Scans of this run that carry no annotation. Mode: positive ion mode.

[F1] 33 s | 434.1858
434.189 (100), 201.071 (11), 169.097 (10), 289.168 (5), 267.185 (5), 127.087 (4), 257.191 (3), 374.173 (3), 151.088 (3), 174.003 (2), 202.076 (2), 204.089 (2), 322.148 (2), 392.180 (2)

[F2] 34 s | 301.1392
301.142 (100), 213.086 (20), 243.129 (7), 299.151 (7), 284.103 (6), 242.123 (6), 286.120 (6), 257.072 (6), 282.138 (5), 193.101 (5), 242.038 (4), 114.074 (4), 125.043 (4), 139.046 (4)

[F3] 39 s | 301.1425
301.139 (100), 213.087 (32), 242.127 (24), 299.150 (7), 257.075 (5), 194.092 (5), 168.065 (5), 209.054 (5), 141.083 (5), 191.091 (4), 286.109 (4), 193.099 (4), 165.058 (4), 100.047 (4)

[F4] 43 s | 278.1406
278.141 (100), 135.045 (15), 276.103 (13), 260.148 (12), 155.979 (10), 240.956 (9), 260.174 (9), 175.131 (9), 145.063 (8), 150.093 (8), 172.078 (8), 221.981 (8), 253.884 (8), 262.107 (8)

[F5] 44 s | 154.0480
154.050 (100), 126.056 (12), 146.047 (9), 83.071 (7), 97.066 (6), 84.081 (6)

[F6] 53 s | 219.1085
217.104 (100), 219.109 (96), 90.056 (68), 202.112 (57), 184.103 (28), 173.126 (16), 216.037 (16), 124.073 (13), 198.017 (13), 86.094 (13), 201.120 (13), 142.082 (12), 106.959 (12), 126.989 (11)

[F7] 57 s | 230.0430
230.044 (100), 142.083 (33), 101.061 (29), 212.050 (27), 142.028 (27), 166.041 (24), 162.073 (23), 158.078 (21), 199.100 (21), 135.942 (20), 81.030 (18), 128.135 (18), 172.074 (18), 114.065 (17)

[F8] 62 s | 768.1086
130.063 (100), 622.031 (48), 623.009 (17), 525.960 (13), 145.025 (11), 143.070 (10), 621.927 (9), 579.222 (9), 375.886 (8), 408.103 (8), 331.955 (8), 559.559 (8), 533.574 (7), 305.101 (7)

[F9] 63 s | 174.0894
174.089 (100), 104.012 (13), 150.010 (11), 131.050 (9), 92.901 (9), 149.996 (8), 131.928 (7), 157.139 (6)

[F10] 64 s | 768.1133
130.065 (100), 622.035 (55), 131.069 (13), 623.035 (11), 658.166 (11), 505.409 (9), 532.540 (7), 639.371 (7), 299.099 (7), 240.973 (7), 539.991 (7), 743.511 (6), 538.761 (6), 132.075 (5)

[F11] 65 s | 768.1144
130.065 (100), 622.032 (73), 623.027 (17), 622.995 (8), 287.038 (7), 728.018 (7), 413.986 (7), 131.069 (6), 272.969 (6), 329.962 (6), 351.156 (6), 620.871 (6), 475.988 (6), 499.140 (6)

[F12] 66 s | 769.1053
130.064 (100), 622.029 (50), 540.004 (14), 131.069 (11), 442.110 (8), 641.732 (8), 574.994 (8), 288.089 (7), 541.009 (6), 390.248 (6), 557.517 (6), 558.012 (6), 248.009 (5), 258.137 (5)

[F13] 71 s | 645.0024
552.966 (100), 374.015 (94), 443.800 (94), 239.040 (88), 154.080 (76), 413.273 (74), 346.937 (71), 465.098 (71), 626.395 (68), 561.795 (65), 572.085 (62), 406.821 (50), 642.252 (50), 622.020 (47)

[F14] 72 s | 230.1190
230.118 (100), 86.096 (88), 215.096 (16), 129.105 (11), 170.986 (11), 87.106 (10), 80.947 (9), 116.988 (9), 127.038 (8), 129.053 (8), 185.044 (8), 153.054 (7), 153.954 (7), 173.126 (7)

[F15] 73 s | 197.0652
197.065 (100), 140.045 (13), 109.064 (12), 191.039 (9), 181.087 (9), 140.028 (8), 152.077 (8), 174.039 (7), 179.140 (7), 181.108 (7), 172.979 (6), 149.027 (6), 165.126 (6), 133.102 (6)

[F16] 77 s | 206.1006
188.070 (100), 146.061 (39), 144.077 (22), 189.073 (17), 159.094 (15), 118.064 (11), 143.073 (8), 132.082 (4), 84.004 (4), 155.059 (4), 127.054 (4), 168.009 (4), 192.028 (3), 117.067 (3)

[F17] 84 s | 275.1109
275.112 (100), 203.135 (9), 147.074 (9), 157.090 (9), 129.098 (8), 127.039 (8), 273.202 (8), 86.101 (8), 186.077 (8), 217.062 (8), 131.053 (7), 88.077 (7), 259.108 (7), 100.078 (7)

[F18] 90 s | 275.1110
275.112 (100), 238.076 (12), 251.049 (7), 235.005 (7), 253.121 (6), 263.034 (6), 96.042 (6), 230.085 (6), 259.113 (5), 261.061 (5), 208.959 (4)

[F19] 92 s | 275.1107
275.111 (100), 231.087 (17), 186.054 (10), 259.112 (9), 239.076 (9), 209.113 (9), 249.077 (8), 142.156 (8), 227.084 (7), 146.028 (7), 121.102 (6), 259.053 (6), 143.081 (5), 191.115 (5)

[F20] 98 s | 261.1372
198.114 (100), 86.097 (97), 199.151 (66), 218.086 (62), 119.016 (57), 233.065 (57), 198.051 (54), 257.029 (51), 116.070 (49), 172.028 (49), 202.089 (48), 256.099 (48), 119.047 (46), 130.083 (46)

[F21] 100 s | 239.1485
239.146 (100), 89.059 (71), 133.085 (50), 151.099 (19), 181.090 (10), 213.047 (9), 137.965 (9), 150.111 (8), 167.087 (8), 177.108 (8), 182.910 (8), 214.925 (8), 169.092 (8), 167.124 (7)

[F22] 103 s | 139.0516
139.053 (100), 126.043 (62), 113.037 (30), 116.967 (26), 117.040 (16), 125.035 (13), 100.989 (10), 135.046 (9), 120.004 (8)

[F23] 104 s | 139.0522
139.052 (100), 126.045 (28), 122.044 (11), 82.017 (8), 117.042 (6), 126.970 (6), 113.036 (5)

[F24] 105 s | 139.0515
139.051 (100), 126.044 (27), 119.001 (6), 79.023 (5), 122.042 (4), 120.954 (4), 135.048 (4), 100.990 (4)

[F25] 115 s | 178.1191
178.123 (100), 119.049 (13), 91.055 (12), 150.015 (11), 118.986 (10), 120.080 (8), 154.035 (8), 128.949 (7), 133.079 (7), 80.058 (6), 132.002 (6), 165.055 (6), 155.975 (5), 149.011 (5)

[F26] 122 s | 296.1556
136.077 (100), 191.116 (41), 254.146 (22), 294.141 (20), 187.074 (20), 133.082 (19), 203.124 (15), 102.059 (14), 247.100 (14), 85.032 (14), 250.147 (13), 245.081 (13), 222.935 (13), 120.076 (12)

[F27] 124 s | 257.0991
257.100 (100), 239.144 (20), 86.097 (12), 236.052 (10), 222.943 (10), 241.089 (10), 215.015 (10), 192.053 (9), 209.023 (8), 154.073 (8), 160.056 (7), 183.164 (7), 238.097 (7), 139.052 (6)

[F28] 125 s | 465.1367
465.140 (100), 414.098 (8), 281.166 (7), 287.153 (7), 205.101 (7), 191.117 (6), 206.025 (6), 277.916 (6), 95.084 (6), 194.109 (6), 247.897 (6), 318.066 (6), 317.105 (6), 244.009 (6)

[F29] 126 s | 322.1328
320.140 (100), 322.136 (20), 207.060 (8), 188.071 (8), 319.148 (8), 320.186 (8), 262.139 (7), 227.004 (7), 277.099 (6), 261.111 (6), 128.072 (6), 149.011 (5), 202.040 (5), 205.000 (5)

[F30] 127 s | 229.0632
229.063 (100), 212.038 (36), 223.168 (15), 218.082 (14), 125.072 (13), 161.070 (11), 125.021 (10), 213.038 (10), 186.954 (10), 227.113 (10), 148.039 (9), 212.089 (9), 122.098 (9), 126.049 (7)

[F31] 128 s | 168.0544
168.054 (100), 126.044 (16), 84.962 (11), 148.059 (10), 139.053 (9), 120.985 (6), 149.059 (5), 114.972 (5), 141.047 (4), 123.089 (4), 160.059 (4), 135.074 (4), 143.982 (4), 124.093 (3)

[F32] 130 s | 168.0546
168.052 (100), 148.058 (28), 139.053 (26), 84.960 (20), 120.978 (12), 160.073 (12), 127.009 (11), 111.090 (8), 126.045 (8), 162.002 (8), 122.063 (6), 143.996 (6)

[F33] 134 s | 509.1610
509.166 (100), 349.184 (16), 506.239 (10), 327.143 (8), 349.152 (8), 327.197 (8), 239.084 (8), 507.171 (7), 493.199 (7), 221.101 (7), 224.103 (7), 457.035 (7), 328.223 (7), 442.386 (7)

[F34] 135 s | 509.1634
509.165 (100), 237.072 (8), 506.232 (7), 507.226 (7), 349.183 (7), 489.171 (6), 326.981 (6), 182.087 (5), 303.139 (5), 338.032 (5), 481.284 (5), 200.037 (4), 354.216 (4), 283.116 (4)

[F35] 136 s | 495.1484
495.147 (100), 493.213 (12), 296.091 (8), 493.260 (7), 126.057 (7), 478.237 (7), 189.089 (6), 274.980 (6), 478.177 (6), 375.206 (6), 269.126 (6), 274.061 (6), 318.060 (6), 256.025 (6)

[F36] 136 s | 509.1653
509.167 (100), 491.234 (13), 507.147 (12), 183.118 (11), 215.084 (11), 378.334 (11), 493.199 (11), 430.661 (11), 252.135 (10), 374.069 (10), 327.202 (10), 463.260 (9), 133.082 (8), 258.049 (8)

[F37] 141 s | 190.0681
190.066 (100), 139.052 (26), 146.058 (25), 161.065 (21), 155.048 (8), 126.043 (6), 142.041 (6), 164.030 (6), 132.980 (6), 100.991 (5), 163.025 (4), 110.060 (4)

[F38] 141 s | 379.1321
377.142 (100), 379.133 (29), 319.134 (15), 251.081 (3), 322.183 (3), 221.070 (3), 277.097 (3), 334.182 (3), 367.083 (3), 321.117 (2), 331.032 (2), 261.146 (2), 347.134 (2), 163.032 (2)

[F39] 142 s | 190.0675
146.059 (100), 190.066 (87), 161.064 (34), 174.056 (19), 168.056 (17), 128.052 (16), 126.048 (11), 171.045 (10), 150.093 (9), 139.050 (8), 177.042 (8), 132.956 (7), 139.984 (7), 134.053 (6)

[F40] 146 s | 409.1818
407.188 (100), 409.185 (100), 233.070 (2), 251.089 (2), 319.137 (2), 389.150 (2), 246.080 (2)

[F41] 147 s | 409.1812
409.182 (100), 407.188 (41), 349.179 (4), 205.091 (3), 251.083 (3), 365.151 (2), 350.184 (2), 120.081 (2), 407.120 (1), 354.058 (1), 277.094 (1), 255.134 (1), 228.102 (1), 189.043 (1)

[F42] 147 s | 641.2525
371.228 (100), 133.085 (23), 89.060 (20), 156.011 (14), 372.233 (14), 271.031 (14), 177.111 (10), 373.234 (4), 272.034 (2)

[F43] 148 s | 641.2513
371.227 (100), 133.085 (25), 372.231 (17), 89.059 (15), 271.030 (12), 177.112 (12), 156.010 (12), 272.034 (3), 373.233 (3), 371.167 (2), 221.138 (2), 283.171 (2)

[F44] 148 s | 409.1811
407.189 (100), 409.183 (30), 349.183 (11)

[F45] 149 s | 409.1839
407.188 (100), 409.188 (13), 349.184 (12), 350.188 (3)

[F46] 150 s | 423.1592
421.173 (100), 423.157 (94), 363.159 (32), 251.079 (9), 213.122 (6), 233.075 (6), 260.094 (6), 320.857 (6), 361.143 (6), 129.104 (5), 133.084 (5), 284.111 (5), 329.062 (5), 116.073 (5)

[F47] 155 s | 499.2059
453.200 (100), 251.082 (21), 454.208 (18), 497.258 (16), 207.053 (14), 233.072 (11), 277.096 (8), 189.045 (7), 409.172 (6), 365.153 (6), 303.107 (5), 321.118 (4), 455.220 (4), 410.175 (3)

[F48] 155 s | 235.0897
235.091 (100), 147.038 (68), 213.076 (35), 205.019 (31), 204.072 (27), 138.036 (23), 178.999 (23), 182.063 (21), 161.062 (20), 134.973 (15), 205.102 (14), 160.044 (13), 161.043 (12), 208.067 (12)

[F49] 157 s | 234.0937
234.091 (100), 205.093 (26), 148.053 (14), 161.069 (12), 207.051 (11), 183.077 (9), 138.030 (8), 182.072 (8), 189.043 (8), 203.078 (8), 204.076 (8), 115.009 (8), 82.065 (7), 159.050 (7)

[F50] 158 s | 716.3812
699.355 (100), 700.357 (53), 177.113 (16), 701.375 (16), 391.159 (13), 89.058 (13), 210.070 (12), 713.353 (12), 287.150 (12), 417.188 (12), 331.175 (11), 713.205 (11), 179.038 (10), 560.233 (9)

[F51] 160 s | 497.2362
497.237 (100), 495.243 (52), 451.215 (2), 89.064 (2), 391.199 (2), 404.333 (2), 453.191 (1), 197.080 (1), 336.393 (1), 495.133 (1), 286.120 (1), 101.063 (1), 439.184 (1), 380.053 (1)

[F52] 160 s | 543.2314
497.227 (100), 498.234 (20), 541.291 (13), 207.054 (12), 277.094 (12), 453.200 (8), 233.067 (7), 251.077 (7), 321.118 (5), 278.100 (5), 303.114 (5), 497.178 (4), 89.061 (4), 225.069 (3)

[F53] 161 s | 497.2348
497.236 (100), 495.243 (50), 275.116 (1), 495.151 (1), 127.035 (1)

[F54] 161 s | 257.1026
257.102 (100), 147.037 (58), 205.014 (35), 160.046 (33), 235.088 (30), 204.072 (30), 182.060 (28), 138.034 (25), 174.070 (24), 249.041 (16), 161.068 (13), 180.051 (12), 176.987 (11), 179.001 (10)

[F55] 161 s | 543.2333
497.227 (100), 498.229 (29), 233.069 (19), 251.081 (19), 453.199 (18), 277.099 (15), 207.054 (9), 499.230 (8), 541.279 (7), 189.041 (6), 163.025 (5), 321.116 (5), 543.228 (5), 303.109 (5)

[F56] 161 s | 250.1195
227.104 (100), 205.091 (33), 207.053 (32), 233.068 (28), 183.078 (25), 161.065 (25), 163.028 (24), 250.123 (24), 189.043 (23), 145.017 (16), 139.052 (11), 196.091 (9), 181.040 (9), 234.073 (9)

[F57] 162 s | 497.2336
495.240 (100), 497.237 (46), 437.235 (7)

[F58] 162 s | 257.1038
257.107 (100), 147.038 (56), 138.032 (34), 183.077 (33), 161.064 (29), 160.042 (27), 205.014 (26), 204.070 (20), 181.061 (20), 178.998 (19), 89.063 (18), 159.056 (18), 157.050 (17), 249.043 (17)

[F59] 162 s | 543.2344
497.227 (100), 498.230 (33), 541.278 (19), 251.083 (13), 277.093 (12), 207.054 (11), 453.204 (11), 233.070 (11), 543.237 (9), 303.109 (6), 189.042 (6), 499.234 (6), 163.027 (5), 321.121 (5)

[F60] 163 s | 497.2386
495.241 (100), 497.239 (14), 437.235 (12), 438.238 (3)

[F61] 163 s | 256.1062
256.107 (100), 227.103 (19), 161.063 (14), 233.072 (13), 207.053 (12), 251.079 (11), 234.095 (11), 205.077 (11), 145.017 (10), 147.038 (10), 179.003 (8), 163.028 (8), 235.089 (8), 177.060 (6)

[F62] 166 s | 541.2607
541.261 (100), 539.268 (32), 539.211 (3), 271.125 (2), 407.188 (1), 345.105 (1), 307.128 (1), 393.201 (1), 393.019 (1), 256.050 (1), 409.179 (1), 538.188 (1), 425.104 (1), 497.228 (1)

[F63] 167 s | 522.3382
503.306 (100), 520.333 (95), 133.085 (57), 89.060 (56), 177.112 (25), 504.309 (23), 221.138 (8), 505.312 (5), 522.337 (5), 265.164 (4), 87.044 (4), 134.089 (4), 271.130 (4), 309.191 (3)

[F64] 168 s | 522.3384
503.306 (100), 520.333 (92), 133.086 (52), 89.060 (50), 177.112 (23), 504.310 (22), 221.138 (7), 505.311 (5), 522.338 (5), 87.044 (4), 265.164 (4), 309.190 (4), 134.089 (4), 459.281 (3)

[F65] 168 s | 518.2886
503.306 (100), 133.085 (44), 89.060 (41), 177.112 (19), 504.309 (15), 221.138 (6), 265.163 (3), 459.278 (3), 309.191 (3), 87.044 (3), 134.089 (2), 415.253 (2), 131.069 (2)

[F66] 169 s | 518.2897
503.306 (100), 133.086 (43), 89.060 (42), 177.112 (18), 504.310 (17), 103.040 (6), 221.138 (5), 87.044 (4), 265.164 (4), 459.281 (3), 309.193 (3), 175.097 (2), 134.089 (2)

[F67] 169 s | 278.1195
278.120 (100), 207.052 (9), 189.045 (9), 205.020 (9), 251.079 (9), 175.046 (7), 195.050 (7), 211.184 (7), 227.103 (7), 181.040 (6), 218.095 (6), 168.056 (5), 174.072 (5), 103.995 (5)

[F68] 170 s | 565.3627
547.333 (100), 133.085 (48), 565.363 (48), 89.060 (40), 548.337 (28), 177.112 (22), 549.337 (6), 221.138 (6), 134.090 (4), 265.164 (4), 87.044 (4), 131.069 (3), 309.188 (3), 353.218 (3)

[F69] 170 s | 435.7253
416.221 (100), 89.059 (72), 427.710 (70), 427.212 (61), 416.726 (50), 133.084 (33), 271.122 (28), 294.144 (27), 187.090 (25), 421.245 (23), 259.092 (21), 295.161 (21), 434.174 (20), 179.043 (19)

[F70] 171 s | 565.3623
547.333 (100), 133.086 (51), 565.362 (47), 89.060 (46), 548.336 (30), 177.112 (23), 221.138 (7), 549.337 (6), 265.164 (5), 87.044 (4), 134.089 (3), 309.190 (3), 353.217 (3), 131.070 (3)

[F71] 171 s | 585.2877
585.287 (100), 583.297 (37), 255.186 (1), 215.136 (1)

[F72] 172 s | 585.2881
583.294 (100), 585.288 (87), 525.289 (5)

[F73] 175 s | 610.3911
608.385 (100), 591.359 (47), 133.086 (29), 89.060 (26), 592.362 (13), 177.112 (12), 610.391 (8), 221.138 (4), 87.044 (3), 593.364 (3), 265.164 (2)

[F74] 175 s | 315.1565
315.157 (100), 293.144 (11), 207.053 (8), 251.080 (8), 89.060 (6), 277.096 (6), 233.069 (6), 145.017 (4), 133.087 (4), 189.042 (3), 163.028 (3), 240.110 (2), 174.073 (2), 181.038 (2)

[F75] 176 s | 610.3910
608.386 (100), 591.359 (52), 133.086 (31), 89.060 (28), 592.362 (14), 177.112 (13), 610.390 (8), 221.138 (4), 593.365 (3), 87.044 (3), 265.164 (3), 134.089 (2), 309.189 (2)

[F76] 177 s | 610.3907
608.386 (100), 591.359 (49), 133.086 (27), 89.060 (25), 592.362 (13), 177.112 (11), 610.390 (7), 221.138 (4), 593.365 (3), 265.164 (3), 87.044 (3), 309.190 (2)

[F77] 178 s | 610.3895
608.385 (100), 591.359 (43), 133.086 (26), 89.060 (24), 592.362 (12), 177.112 (10), 610.392 (6), 221.138 (3), 593.365 (3), 87.045 (2)

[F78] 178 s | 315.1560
315.157 (100), 89.060 (12), 293.141 (10), 133.085 (8), 207.054 (7), 251.078 (7), 277.098 (5), 233.073 (5), 188.102 (4), 177.114 (3), 163.027 (3), 144.079 (2), 174.072 (2), 271.135 (2)

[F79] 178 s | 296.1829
133.085 (100), 89.060 (82), 102.068 (32), 177.113 (28), 124.081 (21), 155.096 (17), 80.054 (10), 111.072 (9), 134.088 (8), 146.092 (7), 128.103 (6), 262.005 (5), 263.146 (4), 273.045 (4)

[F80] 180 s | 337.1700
337.170 (100), 89.059 (18), 133.085 (16), 166.092 (12), 315.157 (9), 177.111 (8), 251.081 (8), 144.077 (7), 329.190 (6), 207.054 (5), 188.104 (4), 277.097 (4), 210.117 (4), 163.028 (3)

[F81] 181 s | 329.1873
89.060 (100), 133.087 (87), 144.077 (53), 166.090 (40), 177.112 (39), 188.102 (27), 295.095 (14), 134.088 (12), 221.139 (12), 90.063 (11), 210.113 (11), 329.185 (10), 87.045 (9), 155.096 (8)

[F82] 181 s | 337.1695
337.170 (100), 89.060 (21), 133.086 (17), 166.089 (13), 315.158 (11), 144.078 (8), 177.112 (8), 207.053 (7), 188.104 (6), 233.069 (6), 329.190 (6), 277.095 (6), 251.080 (5), 189.044 (5)

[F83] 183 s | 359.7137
89.060 (100), 133.085 (68), 188.103 (43), 166.090 (34), 144.077 (30), 351.201 (26), 177.111 (26), 232.131 (14), 340.713 (12), 221.139 (10), 210.116 (10), 337.171 (10), 277.094 (8), 207.053 (7)

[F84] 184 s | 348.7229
89.060 (100), 133.086 (91), 177.112 (63), 155.099 (31), 221.138 (22), 340.210 (21), 199.125 (19), 102.068 (14), 124.081 (10), 146.092 (9), 80.055 (9), 340.711 (8), 243.151 (7), 144.077 (6)

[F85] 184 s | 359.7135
89.060 (100), 133.085 (66), 166.091 (41), 177.113 (38), 144.077 (38), 188.103 (34), 351.202 (29), 210.117 (22), 337.168 (14), 232.129 (14), 340.710 (12), 221.137 (11), 351.705 (9), 254.143 (9)

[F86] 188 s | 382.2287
89.060 (100), 133.086 (68), 373.213 (48), 166.090 (46), 188.104 (37), 177.112 (33), 144.077 (27), 210.117 (25), 232.129 (22), 373.713 (17), 221.139 (12), 362.725 (10), 254.144 (10), 90.064 (7)

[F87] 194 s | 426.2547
89.060 (100), 133.085 (80), 417.239 (48), 177.112 (36), 188.104 (33), 166.090 (28), 210.116 (25), 417.742 (24), 406.752 (21), 232.128 (20), 144.077 (18), 221.140 (18), 407.252 (12), 276.157 (10)

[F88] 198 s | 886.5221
886.524 (100), 133.083 (53), 177.111 (21), 89.062 (17), 131.069 (11), 148.080 (11), 649.372 (11), 869.471 (10), 870.194 (9), 222.140 (8), 385.271 (8), 220.124 (8), 203.101 (7), 205.111 (7)

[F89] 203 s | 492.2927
133.085 (100), 89.059 (84), 177.112 (58), 221.137 (26), 483.280 (25), 472.794 (19), 210.116 (18), 472.292 (17), 144.075 (15), 481.307 (15), 480.806 (15), 483.783 (15), 80.056 (14), 243.151 (14)

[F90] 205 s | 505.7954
89.060 (100), 133.085 (95), 177.112 (78), 199.125 (23), 243.151 (20), 221.138 (15), 131.069 (13), 87.045 (13), 166.087 (11), 155.101 (11), 283.173 (8), 124.081 (7), 175.096 (7), 481.264 (7)

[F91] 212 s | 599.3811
590.867 (100), 599.382 (88), 133.085 (75), 89.060 (70), 591.369 (63), 593.345 (43), 177.112 (37), 591.873 (22), 221.140 (18), 582.357 (15), 593.851 (14), 254.141 (13), 102.068 (13), 124.081 (12)

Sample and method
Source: Homo sapiens
Instrument: maXis impact HD
Preparation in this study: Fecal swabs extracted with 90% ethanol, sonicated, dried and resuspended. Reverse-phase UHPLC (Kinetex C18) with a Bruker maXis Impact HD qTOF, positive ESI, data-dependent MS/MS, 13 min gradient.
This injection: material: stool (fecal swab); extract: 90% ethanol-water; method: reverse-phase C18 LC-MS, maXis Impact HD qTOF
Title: American Gut Phase 1 - Metabolomics
Repository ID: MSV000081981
